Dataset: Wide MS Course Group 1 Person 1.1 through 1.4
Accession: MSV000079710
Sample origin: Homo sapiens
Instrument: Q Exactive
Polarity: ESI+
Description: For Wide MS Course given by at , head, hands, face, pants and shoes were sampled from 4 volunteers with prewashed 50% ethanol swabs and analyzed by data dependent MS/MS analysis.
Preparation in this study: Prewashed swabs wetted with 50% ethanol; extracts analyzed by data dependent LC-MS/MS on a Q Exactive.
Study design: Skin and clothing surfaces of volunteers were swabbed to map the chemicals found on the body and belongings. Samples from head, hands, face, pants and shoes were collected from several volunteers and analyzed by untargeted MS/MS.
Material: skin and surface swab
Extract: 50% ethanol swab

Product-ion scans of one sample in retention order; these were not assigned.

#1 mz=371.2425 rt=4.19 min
79.0548/7 | 81.0704/9 | 83.0506/3 | 83.0861/7 | 85.0662/3 | 93.0703/5 | 95.0496/4 | 95.0860/8 | 97.0653/4 | 97.1016/13 | 99.0446/5 | 105.0701/3 | 107.0858/11 | 109.0653/5 | 109.1015/28 | 110.1048/3 | 111.0807/5 | 119.0872/5 | 121.1014/4 | 123.0806/5 | 125.0962/16 | 133.1012/5 | 135.0820/3 | 137.0979/5 | 143.1085/3 | 149.0981/3 | 155.1064/5 | 167.0699/3 | 167.1066/3 | 173.1175/10 | 199.1325/8 | 229.1429/9 | 291.1951/3 | 329.1931/8 | 353.2335/4 | 371.2406/100

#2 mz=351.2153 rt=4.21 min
81.0704/14 | 85.0654/10 | 93.0704/16 | 95.0506/9 | 95.0860/17 | 97.0652/9 | 99.0444/13 | 99.0819/8 | 105.0714/7 | 107.0860/18 | 109.0651/12 | 109.1016/14 | 111.0807/11 | 119.0856/10 | 121.1028/11 | 123.0806/14 | 125.0964/14 | 133.1012/11 | 135.0805/9 | 135.1183/7 | 137.0960/10 | 145.1029/8 | 147.1169/10 | 149.0961/10 | 151.1119/8 | 153.0908/8 | 163.1116/7 | 165.0908/10 | 167.1068/7 | 173.1347/7 | 179.1068/7 | 183.1019/7 | 230.1437/6 | 315.1957/8 | 333.2102/11 | 351.2143/100

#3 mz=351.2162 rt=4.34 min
79.0555/12 | 81.0705/25 | 83.0499/15 | 83.0869/12 | 85.0654/16 | 93.0704/46 | 95.0497/18 | 95.0860/29 | 97.0651/14 | 99.0445/28 | 99.0809/25 | 105.0712/13 | 107.0858/30 | 109.0650/23 | 109.1015/23 | 111.0807/20 | 119.0856/18 | 121.1013/23 | 123.0806/23 | 125.0962/28 | 133.1011/20 | 135.0805/14 | 145.1010/14 | 147.1172/15 | 149.0959/16 | 151.1135/16 | 153.0930/13 | 159.1188/12 | 165.0909/15 | 167.1067/20 | 173.1350/12 | 179.1091/12 | 205.1249/12 | 315.1998/12 | 333.2054/21 | 351.2198/100

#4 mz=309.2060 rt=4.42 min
81.0705/52 | 83.0861/31 | 93.0703/57 | 95.0497/46 | 95.0860/79 | 97.0652/31 | 99.0445/100 | 99.0809/52 | 105.0702/41 | 107.0859/66 | 109.0650/60 | 109.1015/51 | 111.0809/31 | 119.0857/45 | 121.1014/49 | 123.0807/57 | 125.0962/59 | 127.1118/57 | 133.1013/54 | 135.0805/40 | 137.0962/40 | 145.1011/34 | 147.1165/33 | 149.0959/30 | 151.1116/37 | 153.0909/30 | 155.1069/39 | 163.1110/48 | 193.1222/36 | 205.1223/71 | 223.1326/52 | 273.1892/33 | 275.2047/32 | 291.1943/77 | 293.2151/31 | 309.2095/56

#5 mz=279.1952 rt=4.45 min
79.0549/20 | 81.0705/61 | 85.0654/20 | 91.0547/32 | 93.0704/42 | 95.0496/39 | 95.0860/59 | 99.0446/31 | 99.0809/31 | 105.0702/40 | 107.0859/38 | 109.0651/44 | 109.1014/39 | 111.0808/25 | 117.0703/20 | 119.0858/32 | 121.0652/18 | 121.1016/30 | 123.0806/25 | 123.1169/23 | 125.0963/23 | 131.0874/19 | 133.1012/31 | 135.0806/26 | 135.1171/22 | 145.1013/21 | 149.0233/54 | 149.0960/21 | 151.1117/60 | 153.0929/19 | 159.1171/17 | 163.1122/24 | 233.1335/21 | 261.1843/27 | 263.1685/24 | 279.1991/100

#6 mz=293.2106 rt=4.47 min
81.0704/77 | 83.0860/38 | 85.0654/38 | 93.0704/89 | 95.0496/47 | 95.0860/87 | 97.1015/33 | 99.0444/55 | 99.0809/43 | 105.0703/40 | 107.0858/97 | 109.0650/48 | 109.1014/56 | 111.0807/51 | 119.0857/52 | 121.1014/70 | 123.0434/41 | 123.0806/79 | 125.0962/100 | 127.1117/38 | 133.1013/46 | 135.0803/35 | 135.1167/51 | 137.0962/38 | 147.1167/45 | 149.0961/42 | 149.1325/35 | 151.1117/63 | 159.1187/30 | 165.0904/35 | 177.1639/36 | 231.0571/31 | 245.0735/30 | 275.2046/47 | 277.2201/55 | 293.2145/72

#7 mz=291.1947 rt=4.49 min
79.0555/48 | 81.0704/83 | 83.0862/47 | 85.0654/42 | 93.0704/94 | 95.0507/40 | 95.0860/69 | 99.0456/56 | 99.0818/41 | 105.0702/58 | 107.0859/94 | 109.0652/57 | 109.1015/61 | 119.0858/79 | 121.1013/69 | 123.0807/58 | 125.0964/97 | 127.1134/48 | 133.1015/66 | 135.0804/93 | 135.1167/51 | 137.0963/51 | 145.1011/57 | 147.1186/58 | 149.0960/54 | 151.1118/75 | 159.1190/42 | 163.1117/64 | 175.1144/40 | 205.1254/41 | 233.1531/61 | 242.2477/68 | 245.0739/46 | 273.1894/65 | 275.1689/42 | 275.2050/100

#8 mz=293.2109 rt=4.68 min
81.0705/81 | 83.0861/38 | 93.0704/77 | 95.0496/46 | 95.0860/91 | 99.0444/37 | 99.0808/73 | 105.0703/45 | 107.0495/37 | 107.0858/83 | 109.0650/40 | 109.1015/56 | 111.0808/47 | 119.0858/58 | 121.1014/68 | 123.0806/54 | 125.0963/67 | 133.1012/71 | 135.0807/44 | 135.1169/39 | 137.0961/47 | 145.1013/36 | 147.1166/37 | 149.0961/50 | 151.1118/92 | 159.1168/38 | 163.1118/58 | 165.0911/41 | 167.1068/36 | 177.1272/43 | 195.1014/49 | 209.1172/52 | 275.2048/73 | 277.1838/42 | 277.2203/44 | 293.2151/100

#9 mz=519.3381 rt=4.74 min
79.0553/4 | 81.0704/9 | 83.0502/5 | 85.0659/4 | 93.0704/8 | 95.0496/8 | 95.0859/11 | 97.0655/6 | 97.1016/7 | 99.0442/6 | 105.0710/5 | 107.0859/14 | 109.0650/7 | 109.1014/10 | 111.0808/6 | 119.0856/6 | 121.1014/8 | 123.0432/5 | 123.0806/6 | 125.0961/12 | 127.1128/4 | 133.1015/6 | 135.0807/6 | 143.1081/4 | 145.1014/6 | 147.1166/6 | 149.0610/4 | 149.0961/7 | 153.0922/4 | 155.1080/4 | 159.1182/4 | 161.0975/5 | 165.0923/4 | 189.1131/4 | 461.2882/6 | 519.3348/100

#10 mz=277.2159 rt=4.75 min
79.0547/28 | 81.0705/85 | 91.0548/69 | 93.0704/77 | 95.0860/100 | 99.0442/25 | 99.0808/28 | 105.0702/82 | 107.0859/59 | 109.0651/55 | 109.1014/54 | 111.0809/27 | 111.1170/34 | 117.0700/48 | 119.0857/54 | 121.1013/71 | 123.0806/31 | 123.1170/34 | 125.0962/27 | 133.1012/49 | 135.1168/41 | 137.0960/25 | 145.1015/32 | 147.1166/35 | 149.0234/60 | 149.0962/31 | 149.1325/37 | 151.1115/36 | 159.1167/29 | 161.1326/30 | 163.1121/29 | 173.1322/27 | 191.0872/25 | 233.1326/73 | 261.1877/26 | 277.2189/86

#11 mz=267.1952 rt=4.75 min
79.0548/25 | 81.0704/76 | 83.0861/25 | 85.0653/42 | 93.0713/45 | 95.0496/41 | 95.0859/69 | 97.0651/36 | 99.0445/57 | 99.0820/33 | 105.0704/25 | 107.0860/41 | 109.0664/35 | 109.1016/48 | 111.0807/40 | 119.0857/37 | 121.1014/57 | 123.0806/48 | 123.1171/28 | 125.0613/23 | 133.1012/36 | 135.0820/22 | 135.1170/28 | 137.0979/22 | 147.1187/31 | 149.0963/30 | 149.1344/27 | 151.1117/43 | 167.1068/23 | 191.1066/33 | 209.1179/42 | 225.1851/43 | 231.1384/28 | 249.1484/40 | 249.1845/100 | 251.2036/22

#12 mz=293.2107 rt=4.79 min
79.0548/34 | 81.0704/80 | 85.0655/33 | 91.0547/35 | 93.0703/78 | 95.0496/57 | 95.0859/82 | 97.0652/31 | 97.1015/32 | 99.0444/82 | 99.0808/69 | 105.0702/49 | 107.0858/78 | 109.0650/36 | 109.1014/78 | 111.0808/40 | 119.0857/54 | 121.1013/68 | 123.0805/50 | 125.0961/59 | 131.0855/33 | 133.1012/53 | 135.1167/41 | 137.0961/49 | 145.1010/46 | 147.1167/45 | 149.0960/46 | 149.1324/31 | 151.1116/99 | 159.1168/31 | 163.1117/37 | 179.1065/33 | 275.2046/47 | 277.1842/40 | 277.2206/100 | 293.2150/88

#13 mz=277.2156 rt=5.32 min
79.0548/43 | 81.0340/26 | 81.0704/100 | 83.0497/22 | 83.0861/18 | 91.0546/30 | 93.0703/79 | 95.0496/36 | 95.0859/82 | 97.1016/13 | 99.0808/27 | 105.0702/40 | 107.0858/66 | 109.0650/19 | 109.1014/46 | 111.0807/12 | 119.0856/29 | 121.1013/50 | 123.1168/25 | 125.0962/22 | 131.0855/15 | 133.1012/37 | 135.0804/12 | 135.1167/50 | 145.1010/14 | 147.1168/23 | 149.0232/41 | 149.0979/14 | 149.1324/25 | 151.1117/62 | 161.1323/21 | 163.1115/12 | 165.1272/19 | 179.1066/26 | 179.1428/33 | 235.1690/43

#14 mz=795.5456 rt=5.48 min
79.0555/1 | 81.0705/1 | 83.0868/1 | 89.0602/1 | 91.0554/1 | 93.0702/1 | 95.0505/1 | 95.0859/2 | 97.1016/1 | 105.0702/1 | 107.0860/1 | 109.1013/1 | 111.0819/1 | 119.0856/1 | 121.1013/1 | 123.0819/1 | 125.0961/1 | 133.1010/1 | 137.1338/1 | 149.0977/1 | 151.1118/1 | 163.1138/1 | 184.0732/1 | 227.1307/1 | 293.2108/1 | 537.3816/1 | 795.5434/100

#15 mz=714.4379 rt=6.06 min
89.0602/3 | 110.0717/1 | 133.0860/2 | 589.4283/100 | 590.4316/38 | 591.4351/5 | 633.4541/12 | 634.4578/11 | 635.4614/3

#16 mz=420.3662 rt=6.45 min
83.0866/4 | 85.1026/23 | 87.0455/100 | 88.0486/4 | 89.0611/81 | 97.1024/3 | 107.0715/9 | 112.0882/4 | 131.0719/11 | 133.0860/29 | 151.0980/4 | 167.2138/2 | 171.1402/4 | 175.0965/49 | 176.1012/3 | 177.1137/3 | 195.1230/29 | 244.7780/3 | 252.0537/4 | 307.1124/4 | 308.1172/3 | 357.2134/9 | 364.1831/11 | 405.3660/15

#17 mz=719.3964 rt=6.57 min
85.0727/2 | 85.0775/10 | 87.0928/2 | 89.0610/2 | 112.0884/2 | 117.0924/3 | 133.0870/2 | 175.1347/3 | 226.8999/15 | 240.9477/2 | 451.6898/2 | 458.8418/2 | 485.3911/14 | 486.3997/2 | 500.3913/2 | 529.4082/15 | 599.4505/18 | 640.5499/4 | 719.3975/100

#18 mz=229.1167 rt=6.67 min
81.0461/10 | 83.0617/7 | 83.0864/3 | 95.0615/6 | 95.0864/6 | 106.0404/18 | 107.0618/6 | 109.0773/5 | 110.0728/12 | 120.0572/9 | 121.0772/3 | 122.0728/10 | 124.0880/3 | 134.0715/12 | 136.0885/8 | 146.0730/9 | 147.0682/52 | 147.0807/20 | 148.0750/7 | 148.0886/20 | 149.0719/3 | 149.0840/15 | 161.0821/11 | 163.0977/10 | 173.0833/4 | 175.0988/3 | 187.0980/46 | 188.0798/4 | 188.0939/21 | 188.1082/100 | 189.1149/16 | 190.1081/10 | 202.1113/7 | 206.1060/6 | 212.0955/3 | 214.1108/7

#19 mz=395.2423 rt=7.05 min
76.9539/4 | 89.0608/6 | 90.9780/19 | 95.0868/4 | 118.9397/4 | 158.9648/6 | 206.1202/9 | 215.0638/4 | 230.8708/4 | 349.2344/42 | 350.2451/8 | 367.0435/4 | 395.2400/100

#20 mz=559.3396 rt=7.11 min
85.0770/1 | 89.0609/1 | 95.0505/5 | 117.0927/1 | 127.0227/6 | 128.9244/5 | 149.0877/1 | 149.0980/6 | 183.0859/2 | 188.9792/2 | 204.9576/8 | 222.9646/73 | 223.9711/7 | 224.9625/2 | 254.2863/2 | 261.0191/4 | 278.9990/5 | 279.0270/100 | 280.0300/13 | 281.0284/6 | 335.0896/12 | 336.0965/2 | 337.0938/1 | 447.3599/1 | 463.7782/1

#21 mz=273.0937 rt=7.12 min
97.0771/3 | 109.0771/4 | 110.0729/4 | 111.0811/3 | 112.0881/4 | 122.0727/3 | 124.0885/4 | 135.0822/3 | 136.0882/4 | 137.0839/4 | 138.1039/3 | 146.9992/7 | 148.0880/2 | 149.0843/7 | 150.0933/2 | 150.1045/10 | 151.9421/2 | 163.0995/3 | 163.1131/2 | 165.0108/11 | 165.1157/3 | 167.0083/2 | 174.0087/13 | 175.0993/2 | 176.0086/4 | 176.0941/3 | 188.0958/3 | 189.1149/3 | 191.1311/3 | 201.1662/4 | 203.1452/3 | 216.1275/2 | 231.1008/2 | 232.0707/5 | 233.0785/3 | 273.0942/100

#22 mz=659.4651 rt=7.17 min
85.0777/1 | 117.0922/1 | 399.3138/1 | 419.2634/5 | 420.2614/1 | 479.7251/1 | 659.4642/100

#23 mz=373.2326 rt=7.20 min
85.0772/5 | 90.9771/83 | 133.0385/6 | 254.1884/5 | 327.2269/100 | 328.2353/30 | 343.0856/6 | 373.2374/31

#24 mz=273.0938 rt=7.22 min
81.0709/3 | 95.0615/3 | 97.0663/2 | 97.0775/2 | 109.0772/4 | 112.0886/9 | 124.0882/4 | 134.0727/2 | 136.0880/2 | 137.0841/2 | 146.9995/4 | 148.0880/2 | 148.9979/2 | 149.0837/7 | 150.1046/10 | 160.0893/2 | 161.0834/3 | 165.0081/13 | 165.1151/4 | 167.0085/7 | 174.0112/8 | 175.1003/2 | 176.0082/4 | 189.1153/3 | 191.0941/2 | 191.1319/3 | 192.1265/3 | 201.1655/4 | 203.1455/3 | 230.1422/4 | 231.1427/2 | 232.0722/7 | 232.1563/3 | 233.0801/3 | 255.2148/2 | 273.0940/100

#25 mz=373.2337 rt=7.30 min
87.0931/3 | 89.1111/3 | 90.9772/73 | 215.8576/4 | 327.2267/100 | 328.2357/22 | 329.2439/4 | 373.2365/32

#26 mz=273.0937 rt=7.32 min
83.0613/2 | 97.0661/2 | 97.0771/3 | 98.0727/2 | 109.0778/8 | 110.0725/7 | 111.0809/6 | 111.0930/3 | 112.0880/3 | 122.0730/2 | 124.0877/5 | 136.0885/7 | 137.0830/2 | 146.9994/3 | 148.0878/6 | 148.9970/2 | 149.0837/3 | 150.1044/11 | 162.1039/2 | 163.0991/6 | 165.0107/11 | 165.1164/2 | 167.0076/5 | 174.0110/10 | 176.0091/3 | 188.0949/2 | 189.1142/3 | 203.1073/2 | 203.1456/3 | 218.1407/2 | 230.1426/7 | 231.1423/2 | 232.0706/2 | 233.0796/3 | 256.2659/2 | 273.0941/100

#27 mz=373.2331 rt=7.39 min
90.9770/65 | 180.1730/3 | 188.2274/3 | 253.1581/3 | 272.8548/3 | 327.2271/100 | 328.2301/19 | 373.2376/19

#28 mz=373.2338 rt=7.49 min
80.9489/3 | 90.9771/75 | 109.9089/2 | 145.9169/3 | 148.1135/3 | 168.0437/3 | 173.9196/3 | 327.1931/7 | 327.2267/100 | 328.2311/28 | 373.2355/23

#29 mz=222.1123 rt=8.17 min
84.9607/5 | 89.0608/5 | 91.0557/9 | 93.0709/3 | 96.9387/3 | 99.0453/5 | 102.9496/4 | 113.9640/57 | 114.9494/4 | 119.0494/19 | 124.0882/3 | 125.0724/10 | 131.9743/16 | 132.9607/10 | 135.0456/3 | 137.9639/21 | 141.9586/50 | 153.9611/8 | 155.9747/100 | 156.9846/39 | 159.9479/11 | 159.9714/53 | 163.0403/5 | 163.1127/4 | 165.0564/3 | 174.9930/15 | 175.9635/3 | 177.9564/68 | 178.1251/24 | 182.9640/8 | 184.0760/4 | 198.9799/3 | 199.9980/3 | 200.9723/91 | 205.1253/4 | 222.1161/53

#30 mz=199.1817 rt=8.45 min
83.0868/10 | 84.9606/8 | 88.9699/19 | 90.9491/10 | 93.0708/8 | 95.0506/19 | 95.0868/5 | 97.0659/5 | 100.0763/23 | 107.9516/6 | 109.1022/4 | 111.0821/5 | 113.9652/11 | 114.9721/16 | 121.1022/4 | 125.9627/16 | 128.9508/100 | 131.9761/15 | 132.9603/9 | 135.0818/5 | 135.9454/35 | 139.0405/4 | 140.0467/39 | 146.9612/79 | 153.0921/5 | 153.9560/28 | 155.0722/9 | 155.9768/41 | 156.9848/13 | 158.9612/41 | 159.9713/13 | 176.9834/16 | 177.9560/34 | 181.0883/10 | 194.9438/33 | 199.1806/43

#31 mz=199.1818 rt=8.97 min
81.0714/5 | 83.0870/11 | 88.9698/21 | 90.9487/5 | 93.0712/10 | 95.0506/11 | 95.0867/5 | 97.1024/4 | 100.0762/27 | 107.0869/11 | 107.9518/5 | 113.9649/4 | 114.9729/11 | 123.0452/5 | 125.0036/5 | 125.9627/12 | 128.9525/100 | 131.9755/5 | 135.0814/7 | 135.9453/36 | 140.0469/33 | 146.9614/76 | 153.0921/7 | 153.9561/23 | 155.0727/14 | 155.9747/26 | 156.9838/5 | 158.9635/33 | 174.9949/4 | 176.9726/7 | 176.9842/12 | 177.9589/22 | 181.0883/9 | 194.9432/30 | 195.9455/4 | 199.1811/42
